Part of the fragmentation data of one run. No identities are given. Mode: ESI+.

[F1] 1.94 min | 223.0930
101.950;0.056
121.102;0.055
136.044;0.053
138.970;0.070
139.073;0.054
141.958;0.056
159.000;0.060
174.951;0.065
176.042;0.053
182.141;0.069
182.962;0.068
189.131;0.053
191.036;0.066
199.096;0.071
202.058;0.077
207.105;0.075
211.074;0.084
223.093;1.000

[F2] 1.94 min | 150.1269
84.970;0.066
88.014;0.051
89.059;0.062
102.962;0.026
105.069;0.049
110.005;0.055
115.999;0.051
120.979;0.062
121.023;0.047
128.016;0.082
130.964;0.044
132.005;0.075
135.106;0.074
136.111;0.063
137.053;0.046
139.031;0.074
146.026;0.114
150.127;1.000

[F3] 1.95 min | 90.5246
79.016;0.742
79.571;0.050
85.519;0.254
88.022;1.000
88.216;0.142
88.263;0.081
90.525;0.469

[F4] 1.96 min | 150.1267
80.990;0.045
89.057;0.039
104.058;0.035
107.860;0.032
108.118;0.039
108.956;0.046
121.031;0.037
127.995;0.053
132.003;0.117
134.092;0.038
135.104;0.037
138.040;0.051
139.019;0.045
144.137;0.052
147.050;0.038
148.036;0.025
148.053;0.044
150.128;1.000

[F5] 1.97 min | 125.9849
84.958;1.000
97.989;0.166
108.048;0.120
115.049;0.180
124.054;0.230

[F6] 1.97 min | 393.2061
123.043;0.116
145.053;0.114
151.154;0.100
155.033;0.108
167.034;0.120
221.076;0.102
223.095;0.234
223.122;0.140
239.045;0.100
242.055;0.102
271.121;0.104
298.094;0.124
299.092;0.138
325.082;0.102
329.168;0.122
342.059;0.150
349.063;0.102
393.206;1.000

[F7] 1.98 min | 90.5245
79.015;0.399
87.003;0.306
88.022;1.000

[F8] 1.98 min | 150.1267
81.060;0.052
98.129;0.064
102.987;0.074
109.981;0.068
110.005;0.135
121.027;0.065
123.074;0.145
128.029;0.063
130.048;0.085
130.960;0.054
132.004;0.286
133.007;0.063
134.096;0.064
138.043;0.061
139.022;0.074
139.048;0.075
147.033;0.074
150.127;1.000

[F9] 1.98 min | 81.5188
79.015;1.000

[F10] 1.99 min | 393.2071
141.050;0.124
153.061;0.138
158.096;0.131
184.075;0.124
185.083;0.119
223.094;0.209
227.096;0.129
251.014;0.121
259.071;0.131
261.112;0.117
272.042;0.180
283.110;0.124
309.188;0.121
321.169;0.138
325.201;0.151
346.120;0.121
391.221;0.119
393.206;1.000

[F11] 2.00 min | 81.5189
79.015;1.000
79.062;0.171
79.124;0.200
79.211;0.094
79.496;0.094
79.517;0.306
79.971;0.057

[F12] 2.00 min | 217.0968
105.030;0.344
108.933;0.350
125.096;0.337
144.079;1.000
145.085;0.374
145.091;0.405
145.101;0.368
155.062;0.405
157.078;0.405
158.957;0.331
166.074;0.362
171.079;0.344
181.086;0.613
181.116;0.552
183.098;0.926
186.084;0.368
189.074;0.405
206.061;0.448

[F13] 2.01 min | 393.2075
129.056;0.129
142.954;0.126
149.023;0.190
183.096;0.208
191.069;0.145
195.106;0.138
211.100;0.131
223.096;0.148
223.119;0.150
225.118;0.155
227.036;0.136
244.031;0.129
248.821;0.131
266.075;0.138
274.098;0.138
385.722;0.152
391.103;0.131
393.208;1.000

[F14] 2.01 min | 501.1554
151.049;0.167
157.079;0.167
181.082;0.157
202.996;0.154
205.108;0.152
243.124;0.149
249.078;0.185
269.011;0.142
275.071;0.147
298.018;0.149
298.128;0.142
299.148;0.208
304.210;0.162
335.098;0.200
337.199;0.154
388.067;0.185
427.118;0.134
501.161;1.000

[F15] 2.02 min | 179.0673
111.048;0.551
124.085;0.645
132.001;1.000
135.087;0.393
137.956;0.449
143.998;0.467
146.037;0.580
150.057;0.327
151.115;0.393
153.091;0.308
155.981;0.673
161.065;0.430
165.052;0.514
167.040;0.514
167.791;0.215
167.897;0.112
170.101;0.215
179.065;0.430

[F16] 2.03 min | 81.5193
79.018;1.000
79.431;0.138
79.619;0.179
80.014;0.607

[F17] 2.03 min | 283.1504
89.058;0.195
96.087;0.167
105.071;0.226
107.076;0.169
110.077;0.186
135.114;0.158
139.156;0.161
161.052;0.192
165.090;0.167
174.072;0.192
208.054;0.218
223.090;0.282
243.273;0.164
257.076;0.192
259.272;0.178
262.023;0.192
265.257;0.184
283.152;1.000

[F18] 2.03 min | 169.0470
81.071;0.276
91.052;0.281
95.086;0.407
110.070;0.251
111.043;0.342
113.057;0.296
128.056;0.286
133.063;0.276
135.117;0.302
136.018;0.271
141.048;0.528
150.939;0.271
151.000;0.256
151.072;0.256
151.943;0.281
155.045;0.307
158.058;0.271
169.047;1.000

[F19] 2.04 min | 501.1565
137.065;0.257
177.012;0.220
192.033;0.237
203.095;0.220
223.000;0.220
225.112;0.339
242.148;0.290
257.136;0.220
281.021;0.278
297.078;0.216
299.148;0.331
317.078;0.216
319.064;0.253
350.086;0.265
464.187;0.265
468.666;0.245
498.493;0.273
501.156;1.000

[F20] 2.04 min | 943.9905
139.036;0.463
183.112;0.299
265.925;0.469
380.929;0.442
388.153;0.333
440.118;0.299
446.466;0.347
477.705;0.299
492.446;0.326
593.096;0.299
639.098;0.354
641.047;0.299
654.684;0.435
745.243;0.354
758.120;0.374
761.055;0.306
770.633;0.354
943.976;1.000

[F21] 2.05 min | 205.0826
91.048;0.687
111.079;0.606
131.037;0.616
139.038;0.586
143.104;0.637
146.060;0.546
151.074;0.596
157.024;0.616
161.057;0.596
163.066;0.586
168.078;0.576
170.068;0.738
173.042;0.657
183.107;0.546
188.070;1.000
188.095;0.546
195.045;0.546
196.041;0.576

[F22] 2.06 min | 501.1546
185.081;0.164
193.085;0.152
194.037;0.135
199.062;0.130
245.064;0.130
265.092;0.188
297.126;0.156
299.147;0.171
301.126;0.139
305.013;0.147
331.182;0.142
338.011;0.166
354.089;0.142
369.109;0.142
406.475;0.132
458.114;0.149
466.085;0.166
501.154;1.000

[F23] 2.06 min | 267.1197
102.055;0.326
134.823;0.376
164.110;0.326
176.999;0.326
177.058;0.399
196.122;0.343
203.089;0.315
209.086;0.303
217.078;0.315
218.070;0.444
235.062;0.309
237.043;0.332
237.083;0.303
249.072;0.388
251.130;0.376
254.983;0.292
257.886;0.399
267.118;1.000

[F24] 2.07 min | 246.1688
85.028;0.705
101.947;0.480
121.102;0.283
132.025;0.335
135.054;0.295
151.073;0.318
163.033;0.324
163.970;0.324
187.094;0.942
199.178;0.289
200.136;0.399
201.033;0.353
201.078;0.289
209.153;0.301
211.135;0.295
217.075;0.312
233.074;0.330
246.171;1.000

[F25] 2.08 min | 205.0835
83.049;0.714
112.082;0.814
113.093;0.914
119.078;0.672
123.041;0.714
123.076;0.672
127.074;0.857
147.074;0.886
167.081;0.757
169.124;0.929
171.092;0.686
179.103;0.914
182.020;0.843
185.059;0.800
187.092;0.971
188.072;0.771
193.124;0.686
195.077;1.000

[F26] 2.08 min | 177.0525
78.064;0.345
93.068;0.338
116.978;0.507
136.076;0.486
137.086;0.387
141.093;0.387
141.128;0.444
144.053;0.472
148.036;0.444
148.967;0.359
150.023;1.000
151.051;0.465
153.010;0.380
153.044;0.521
154.057;0.521
164.018;0.507
167.045;0.387
175.064;0.444

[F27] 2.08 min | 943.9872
259.952;0.284
312.018;0.385
312.050;0.331
334.985;0.308
360.008;0.308
363.058;0.367
393.117;0.343
443.013;0.325
670.493;0.361
677.183;0.456
709.340;0.414
717.494;0.314
776.573;0.284
783.125;0.361
785.159;0.325
832.702;0.320
873.224;0.290
943.987;1.000

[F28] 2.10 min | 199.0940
93.070;0.202
100.083;0.206
114.968;0.191
117.028;0.210
123.039;0.221
134.064;0.282
137.090;0.237
140.101;0.206
143.068;0.267
152.058;0.198
156.070;0.183
165.085;0.218
174.974;0.183
175.098;0.309
176.059;0.214
181.084;0.332
183.099;0.244
199.093;1.000

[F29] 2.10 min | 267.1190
85.104;0.256
93.070;0.191
95.085;0.191
105.053;0.218
121.078;0.218
128.061;0.206
146.004;0.187
158.995;0.198
165.085;0.191
177.052;0.195
199.088;0.210
203.073;0.210
211.094;0.210
225.109;0.305
251.137;0.237
255.037;0.195
265.095;0.198
267.121;1.000

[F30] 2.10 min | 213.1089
84.959;0.408
91.054;0.307
105.032;0.289
111.046;0.289
125.983;0.440
129.982;0.271
143.993;0.266
144.996;0.257
154.122;0.266
163.036;0.298
167.070;0.532
193.074;0.321
193.096;0.335
194.061;0.307
195.098;0.385
197.074;0.321
203.078;0.293
213.109;1.000

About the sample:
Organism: Homo sapiens
Acquired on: maXis
Extract: ethanol-water (1:1)
Time: 4 months after first collection (Time2)
Material: hand skin swab
Method: maXis Impact, ESI positive
Study: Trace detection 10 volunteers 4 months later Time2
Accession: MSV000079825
